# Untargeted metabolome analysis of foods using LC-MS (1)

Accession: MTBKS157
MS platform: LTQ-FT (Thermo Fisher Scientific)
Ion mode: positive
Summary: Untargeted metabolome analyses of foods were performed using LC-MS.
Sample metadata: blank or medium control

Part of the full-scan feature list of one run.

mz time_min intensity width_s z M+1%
613.782 93.66 3.5e3 13 - -
332.279 93.70 3.6e3 45 - -
789.128 93.73 3.9e3 13 - -
690.525 93.77 3.5e3 17 - -
454.247 93.77 3.4e3 123 - -
422.257 93.77 3.0e3 44 - -
281.247 93.77 2.6e3 17 - -
690.492 93.81 5.6e3 10 - -
424.924 93.81 3.6e3 19 - -
394.573 93.81 3.3e3 13 - -
722.505 93.84 4.7e3 38 1 41
394.582 93.84 2.6e3 43 - -
613.787 93.87 4.3e3 23 - -
324.207 93.91 5.1e3 36 - -
613.797 93.94 5.0e3 19 - -
422.293 93.94 3.6e3 196 - -
552.415 93.94 3.3e3 8 - -
789.153 93.97 3.8e3 32 - -
424.935 93.97 2.9e3 32 - -
394.586 93.97 2.8e3 30 - -
283.263 94.01 5.1e3 55 1 20
654.539 94.05 2.8e3 63 - -
321.166 94.08 2.5e3 17 - -
613.775 94.12 2.5e3 21 - -
328.275 94.16 5.5e3 60 - -
249.206 94.16 2.6e3 26 - -
422.257 94.19 2.9e3 42 - -
690.525 94.23 3.1e3 17 - -
678.479 94.26 5.5e3 46 1 33
328.275 94.26 5.1e3 13 - -
613.796 94.26 4.4e3 15 - -
1380.978 94.26 2.8e3 11 - -
552.417 94.26 2.6e3 24 - -
671.546 94.30 2.9e3 34 - -
613.777 94.44 4.5e3 31 - -
427.291 94.44 3.0e3 117 - -
552.405 94.44 3.0e3 33 - -
281.247 94.44 2.7e3 28 - -
431.243 94.44 2.7e3 109 - -
324.207 94.48 5.1e3 11 1 25
690.494 94.48 4.9e3 13 - -
789.140 94.48 3.7e3 17 - -
1380.950 94.48 3.2e3 25 - -
552.399 94.48 3.1e3 21 - -
613.768 94.58 4.1e3 23 - -
422.257 94.58 2.6e3 16 1 35
424.921 94.58 2.5e3 25 - -
634.453 94.61 5.4e3 52 1 36
328.275 94.61 5.0e3 21 - -
440.304 94.61 2.7e3 115 - -
283.263 94.65 5.3e3 31 - -
613.799 94.65 4.4e3 6 - -
298.246 94.65 3.0e3 86 - -
324.207 94.72 5.5e3 12 - -
789.141 94.72 3.6e3 39 - -
690.514 94.75 5.1e3 14 - -
590.426 94.85 5.6e3 52 - -
613.798 94.85 4.8e3 10 - -
789.158 94.85 3.7e3 12 - -
552.421 94.85 3.5e3 8 - -
281.247 94.85 3.1e3 27 - -
1380.980 94.85 3.1e3 27 - -
424.941 94.85 2.7e3 13 - -
283.263 94.88 6.2e3 32 - -
324.207 94.92 4.6e3 109 - -
690.485 94.92 4.6e3 8 - -
789.129 94.96 2.9e3 19 - -
378.248 94.99 2.9e3 82 - -
422.257 95.06 2.9e3 25 - -
249.206 95.06 2.9e3 43 - -
444.299 95.09 2.8e3 63 - -
281.247 95.09 2.5e3 17 - -
690.501 95.17 4.8e3 30 - -
613.778 95.17 4.6e3 28 - -
424.929 95.17 2.5e3 21 - -
613.768 95.20 5.2e3 24 - -
690.487 95.20 4.6e3 28 - -
341.251 95.24 5.8e3 121 - -
546.400 95.27 4.1e3 41 - -
454.247 95.31 3.4e3 54 1 32
279.232 95.34 2.5e3 39 - -
431.243 95.45 2.7e3 49 - -
343.266 95.52 4.1e3 77 - -
552.404 95.52 2.9e3 30 - -
789.146 95.56 3.5e3 17 - -
1380.968 95.56 2.7e3 17 - -
314.269 95.56 2.6e3 55 - -
672.411 95.67 2.7e3 55 - -
472.257 95.70 4.6e3 170 - -
378.249 95.70 3.1e3 76 - -
789.165 95.74 3.8e3 30 - -
552.423 95.74 3.8e3 19 - -
394.589 95.74 2.9e3 28 - -
314.269 95.74 2.5e3 26 - -
613.802 95.77 5.4e3 15 - -
454.283 95.81 3.8e3 236 - -
328.275 95.85 6.1e3 88 - -
1084.658 95.85 5.0e3 32 - -
394.576 95.85 2.5e3 7 - -
394.298 95.88 4.8e3 150 - -
440.304 95.88 3.2e3 191 - -
424.934 95.92 3.0e3 48 - -
613.786 95.95 4.9e3 20 - -
552.409 95.95 3.2e3 22 - -
1085.661 95.95 2.7e3 39 1 48
690.507 95.99 5.3e3 17 - -
789.148 95.99 3.7e3 15 - -
1380.957 95.99 2.8e3 17 - -
394.583 95.99 2.7e3 50 - -
690.497 96.03 5.3e3 20 - -
613.777 96.03 5.0e3 11 - -
671.546 96.03 4.3e3 100 - -
789.136 96.03 3.5e3 22 - -
373.240 96.03 3.5e3 46 - -
552.402 96.03 3.2e3 15 - -
394.576 96.03 2.7e3 13 - -
654.539 96.06 2.6e3 52 - -
472.257 96.17 5.0e3 247 - -
552.429 96.17 3.4e3 18 - -
444.299 96.17 2.7e3 96 - -
613.808 96.21 5.3e3 11 - -
789.175 96.21 3.9e3 15 - -
249.206 96.21 2.8e3 37 - -
394.598 96.21 2.5e3 12 - -
640.560 96.21 2.5e3 82 - -
1041.636 96.28 5.6e3 40 - -
427.291 96.28 3.7e3 97 - -
454.247 96.31 3.8e3 30 - -
422.257 96.31 3.2e3 59 - -
552.410 96.41 3.7e3 10 - -
671.546 96.44 5.6e3 53 1 37
613.785 96.44 5.6e3 17 - -
690.506 96.44 5.5e3 12 - -
394.578 96.44 3.5e3 8 - -
373.240 96.44 3.3e3 26 - -
424.928 96.44 3.1e3 15 - -
658.510 96.47 2.5e3 53 - -
685.526 96.47 2.5e3 111 - -
552.421 96.51 3.0e3 28 - -
360.264 96.51 2.7e3 11 - -
690.491 96.57 4.0e3 12 - -
716.437 96.60 3.1e3 39 1 62
613.759 96.63 4.0e3 15 - -
552.388 96.63 2.5e3 23 - -
613.805 96.66 4.6e3 11 - -
324.207 96.66 3.2e3 10 - -
373.240 96.66 3.0e3 33 - -
281.247 96.66 2.9e3 19 - -
789.160 96.69 4.0e3 43 - -
694.496 96.69 3.0e3 37 1 47
935.553 96.73 4.7e3 39 1 60
966.595 96.73 2.8e3 35 1 62
613.788 96.76 5.8e3 41 - -
552.412 96.76 3.9e3 19 - -
424.935 96.76 3.3e3 14 - -
952.533 96.76 2.6e3 35 1 56
640.560 96.79 2.6e3 25 - -
394.298 96.86 3.9e3 18 - -
424.938 96.86 3.2e3 14 - -
394.589 96.86 3.0e3 55 - -
672.411 96.86 2.7e3 57 - -
690.523 96.89 5.3e3 8 - -
552.419 96.89 3.7e3 14 - -
694.496 96.89 3.2e3 27 - -
394.591 96.89 2.8e3 18 - -
690.533 96.92 5.3e3 14 - -
613.807 96.92 5.3e3 10 - -
789.177 96.92 4.0e3 10 - -
328.271 96.92 2.7e3 14 - -
424.944 96.92 2.6e3 12 - -
892.530 96.96 3.9e3 35 1 35
343.266 96.99 4.5e3 64 - -
908.511 96.99 2.6e3 35 - -
324.207 97.02 3.7e3 49 - -
922.569 97.02 3.5e3 39 1 71
444.299 97.02 2.8e3 47 - -
422.257 97.05 2.9e3 22 - -
654.539 97.09 4.0e3 97 - -
1380.955 97.09 2.9e3 14 - -
847.500 97.12 6.0e3 41 1 42
345.282 97.12 5.7e3 146 - -
690.492 97.12 4.5e3 10 - -
613.771 97.12 4.4e3 12 - -
552.398 97.12 3.2e3 10 - -
690.509 97.15 6.0e3 41 - -
789.147 97.15 3.8e3 22 - -
394.581 97.15 2.8e3 16 - -
613.802 97.22 4.3e3 6 - -
878.542 97.25 3.8e3 35 1 54
249.206 97.25 2.8e3 55 - -
690.528 97.28 5.5e3 23 - -
864.489 97.28 3.0e3 35 1 54
716.437 97.28 2.9e3 35 - -
394.594 97.28 2.6e3 20 - -
283.263 97.31 4.6e3 10 - -
640.560 97.35 3.7e3 35 - -
613.824 97.38 4.8e3 12 - -
394.298 97.38 3.5e3 49 - -
694.496 97.38 3.1e3 14 1 63
424.957 97.41 2.5e3 10 - -
789.169 97.45 4.1e3 27 - -
341.251 97.48 5.3e3 91 - -
424.949 97.48 2.8e3 22 - -
1104.822 97.48 2.5e3 22 - -
613.776 97.51 4.6e3 11 - -
803.474 97.54 5.6e3 33 1 43
690.496 97.54 4.7e3 10 - -
644.592 97.54 2.5e3 21 - -
613.787 97.58 5.1e3 19 - -
834.516 97.58 4.7e3 29 1 48
789.145 97.58 4.1e3 29 - -
552.410 97.58 3.7e3 21 - -
343.266 97.58 3.5e3 89 - -
653.572 97.58 3.1e3 68 - -
424.934 97.58 2.6e3 9 - -
690.517 97.64 5.8e3 13 - -
613.797 97.64 5.7e3 10 - -
789.156 97.64 4.3e3 13 - -
552.418 97.64 3.9e3 8 - -
394.587 97.64 3.5e3 9 - -
490.268 97.64 2.4e3 59 - -
424.940 97.67 3.4e3 11 - -
324.207 97.67 3.3e3 25 - -
373.241 97.67 3.1e3 64 - -
502.201 97.67 2.5e3 31 - -
759.448 97.70 4.8e3 36 1 51
994.475 97.70 4.5e3 15 1 52
690.507 97.74 5.4e3 19 - -
424.934 97.74 2.8e3 12 - -
520.258 97.74 2.8e3 19 1 45
394.580 97.74 2.5e3 29 - -
283.263 97.77 5.1e3 25 - -
789.183 97.80 4.4e3 15 - -
552.435 97.80 4.1e3 12 - -
790.490 97.80 3.6e3 21 1 49
552.427 97.83 4.0e3 25 - -
732.547 97.83 2.6e3 23 1 44
690.521 97.86 6.0e3 15 - -
789.166 97.86 4.4e3 10 - -
424.941 97.86 3.2e3 23 - -
394.591 97.86 3.1e3 15 - -
715.420 97.86 3.1e3 10 - -
644.591 97.86 2.8e3 102 - -
613.806 97.90 5.7e3 25 - -
345.282 97.90 4.1e3 55 - -
690.533 97.93 5.7e3 15 - -
790.490 97.93 3.4e3 13 1 52
664.457 97.93 2.6e3 64 - -
1104.814 97.93 2.6e3 8 - -
746.463 97.99 3.7e3 28 1 37
690.506 98.05 5.4e3 20 - -
424.933 98.05 2.7e3 22 - -
715.421 98.09 4.8e3 24 - -
328.275 98.09 3.9e3 12 - -
394.596 98.09 2.7e3 31 - -
789.145 98.12 3.4e3 14 - -
394.298 98.12 3.3e3 62 - -
394.581 98.12 2.5e3 16 - -
460.343 98.12 2.5e3 36 - -
454.283 98.15 3.4e3 28 - -
688.521 98.15 3.1e3 28 1 42
690.522 98.19 5.6e3 20 - -
394.591 98.25 2.8e3 18 - -
671.395 98.25 2.6e3 30 1 68
789.169 98.29 4.1e3 20 - -
706.173 98.29 3.5e3 22 1 47
424.944 98.29 3.0e3 20 - -
702.437 98.32 3.7e3 32 - -
364.269 98.32 3.1e3 53 - -
690.537 98.39 4.3e3 26 - -
664.457 98.39 3.1e3 18 - -
444.299 98.39 2.6e3 47 - -
283.263 98.42 4.3e3 14 - -
613.816 98.42 4.1e3 6 - -
789.186 98.42 3.0e3 6 - -
645.399 98.46 3.4e3 37 - -
613.791 98.49 5.8e3 16 - -
690.509 98.49 5.8e3 16 - -
789.156 98.49 4.2e3 18 - -
464.130 98.49 4.1e3 24 - -
424.938 98.49 3.1e3 26 - -
1380.970 98.49 3.0e3 18 - -
373.240 98.49 2.7e3 50 - -
613.784 98.52 4.3e3 14 - -
644.495 98.52 4.0e3 26 - -
789.147 98.55 3.7e3 14 - -
552.410 98.55 3.5e3 18 - -
658.511 98.55 3.1e3 24 - -
690.519 98.62 5.1e3 8 - -
283.263 98.62 4.7e3 17 - -
441.271 98.65 2.6e3 13 - -
552.424 98.69 3.4e3 13 1 34
613.802 98.73 4.8e3 13 - -
444.299 98.73 2.8e3 36 - -
424.946 98.73 2.5e3 19 - -
690.528 98.76 5.1e3 15 - -
789.172 98.76 3.8e3 17 - -
600.369 98.76 3.8e3 36 1 45
345.282 98.76 3.1e3 30 - -
552.431 98.80 2.9e3 17 1 40
341.251 98.83 3.8e3 12 - -
690.502 98.87 5.0e3 31 - -
613.779 98.87 4.5e3 12 - -
789.142 98.87 3.9e3 10 - -
552.407 98.87 2.7e3 8 - -
600.469 98.90 5.0e3 26 - -
690.509 98.90 4.1e3 10 - -
690.488 98.93 4.4e3 14 - -
613.770 98.93 4.2e3 14 - -
613.760 99.00 4.7e3 11 - -
789.113 99.00 3.4e3 10 - -
526.432 99.00 3.0e3 24 - -
552.387 99.00 2.9e3 11 - -
283.263 99.03 4.5e3 39 - -
454.283 99.03 3.5e3 52 - -
422.294 99.06 2.6e3 10 - -
328.274 99.12 3.1e3 12 - -
556.442 99.16 5.4e3 27 1 25
690.514 99.16 4.5e3 15 - -
552.416 99.19 2.9e3 10 - -
613.787 99.22 5.1e3 17 - -
552.409 99.22 3.3e3 9 - -
394.582 99.22 2.7e3 15 - -
526.432 99.25 4.7e3 33 - -
777.477 99.25 2.6e3 41 1 36
613.768 99.31 4.5e3 14 - -
690.481 99.35 4.5e3 14 - -
789.123 99.35 3.5e3 19 - -
1380.916 99.35 2.8e3 12 - -
552.389 99.38 3.0e3 14 - -
444.299 99.38 2.7e3 25 - -
424.917 99.38 2.6e3 21 - -
613.759 99.41 4.4e3 14 - -
512.416 99.48 4.6e3 25 1 20
690.492 99.48 4.4e3 23 - -
373.240 99.48 2.5e3 23 - -
672.526 99.54 2.7e3 57 - -
283.263 99.58 4.3e3 17 - -
695.500 99.61 3.6e3 77 - -
613.767 99.67 3.9e3 13 - -
720.188 99.70 3.7e3 21 - -
552.403 99.77 3.6e3 14 - -
424.928 99.77 3.5e3 12 - -
394.577 99.77 3.1e3 12 - -
502.184 99.77 2.5e3 37 - -
283.263 99.87 4.9e3 12 - -
468.390 99.87 4.3e3 23 1 29
654.576 99.90 3.2e3 75 - -
328.275 100.07 3.2e3 60 - -
552.408 100.10 5.6e3 24 - -
667.607 100.10 5.5e3 108 1 27
394.580 100.10 4.5e3 15 - -
253.086 100.10 3.5e3 9 - -
460.342 100.10 3.1e3 12 - -
345.282 100.13 4.8e3 16 - -
394.298 100.13 3.3e3 86 - -
444.299 100.13 3.3e3 68 - -
394.352 100.13 3.2e3 12 - -
267.268 100.13 3.1e3 22 - -
644.592 100.16 5.2e3 82 - -
424.364 100.16 5.0e3 16 - -
440.304 100.16 4.1e3 33 - -
422.257 100.19 5.8e3 65 - -
1380.976 100.19 5.7e3 21 - -
378.249 100.19 5.0e3 64 - -
502.198 100.19 4.8e3 14 - -
920.676 100.19 4.7e3 16 - -
341.251 100.19 4.5e3 80 1 30
963.529 100.19 2.7e3 62 - -
834.516 100.19 2.5e3 22 - -
328.285 100.19 2.5e3 18 - -
658.511 100.21 6.0e3 28 1 45
424.945 100.21 4.0e3 23 - -
394.592 100.21 3.9e3 26 - -
472.294 100.21 3.3e3 12 - -
378.285 100.21 2.7e3 46 - -
834.616 100.21 2.7e3 19 - -
590.391 100.21 2.6e3 23 - -
422.293 100.24 5.9e3 39 1 21
953.584 100.24 5.4e3 55 - -
364.269 100.24 4.4e3 101 - -
359.261 100.24 4.0e3 65 - -
363.310 100.24 4.0e3 14 - -
436.273 100.24 3.8e3 19 - -
644.394 100.24 2.8e3 44 - -
283.263 100.27 6.2e3 12 - -
821.504 100.27 5.7e3 88 - -
996.606 100.27 5.5e3 150 - -
249.206 100.27 4.9e3 24 - -
717.441 100.27 3.4e3 139 - -
702.538 100.27 3.3e3 27 1 62
343.266 100.27 3.3e3 31 - -
654.538 100.27 3.2e3 43 - -
409.280 100.27 2.9e3 9 - -
281.247 100.27 2.8e3 35 - -
706.584 100.27 2.7e3 38 - -
380.337 100.30 5.0e3 14 - -
734.510 100.30 4.6e3 21 - -
777.477 100.30 4.0e3 93 - -
696.502 100.30 3.2e3 35 - -
